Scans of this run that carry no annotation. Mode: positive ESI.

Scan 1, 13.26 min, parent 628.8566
106.9551 16
107.9660 15
200.9577 15
216.9261 18
220.9373 55
221.9554 14
226.9477 18
246.9366 17
271.1614 13
288.9246 100
289.9228 19
294.9384 12
356.9117 29
362.9350 13
372.9056 13
398.9039 13
399.8942 14
409.1603 13
418.8887 19
424.8972 18
466.8394 16
490.8680 21
492.1387 14
492.8365 14
510.8516 13
524.2663 15
610.7641 17
626.3450 19

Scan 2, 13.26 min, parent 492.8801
90.9756 18
158.9659 18
162.9443 13
174.9501 17
201.8615 14
204.1071 13
214.9171 13
220.9367 100
226.9405 18
235.0768 15
238.9418 14
261.1104 15
286.8905 18
286.9242 15
288.9215 45
289.9391 17
300.9150 14
302.2217 13
304.9090 33
305.7992 13
307.8036 12
318.9535 12
335.8077 20
336.8077 14
350.8929 13
353.1519 19
474.2733 13
491.3000 18

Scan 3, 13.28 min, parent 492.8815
90.9794 23
158.9613 31
165.9891 17
178.1258 16
188.9222 20
194.9493 22
220.9350 100
221.9375 15
232.9427 19
233.9218 17
237.8740 17
239.8825 21
250.9464 16
278.9041 16
288.9183 32
289.9096 15
308.9079 17
310.8909 19
311.9269 16
316.3784 26
336.9392 18
340.8997 22
354.8955 16
433.2434 17
441.0953 18
448.2041 16
469.1816 16
471.1926 20

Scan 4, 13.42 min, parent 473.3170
188.9167 25
190.9160 28
200.0638 97
201.0744 34
202.0608 40
210.9416 22
250.9369 54
268.1233 42
269.1236 26
274.9069 25
278.8243 24
280.9818 24
281.1320 32
282.1774 23
288.8455 29
313.9018 28
315.0664 24
315.9678 32
318.2039 31
332.9074 23
359.8705 26
367.8729 31
391.1552 24
394.9627 24
403.8438 28
404.8843 23
470.3504 30
473.3236 100

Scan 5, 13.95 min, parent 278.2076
99.9483 14
112.9920 13
121.0904 13
128.9668 17
132.9223 14
134.0585 24
135.0601 13
150.0579 24
151.0620 100
152.9539 16
158.0930 13
160.9888 13
166.0857 62
168.0927 15
168.9218 14
170.9651 14
179.9682 15
183.9127 20
195.9113 14
196.9350 15
202.9087 15
203.9333 14
212.9480 18
227.0900 15
230.9640 18
235.1069 13
237.9034 13
252.9391 14

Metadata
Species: Acropora yongei
Acquired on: maXis
Study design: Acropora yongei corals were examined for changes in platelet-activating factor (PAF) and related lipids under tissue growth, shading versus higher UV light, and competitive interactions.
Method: C18 UPLC, positive ESI, maXis Q-TOF
Extract: 70% methanol
Material: coral tissue extract
Dataset: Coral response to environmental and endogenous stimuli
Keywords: coral, bleaching, growth, ontogeny
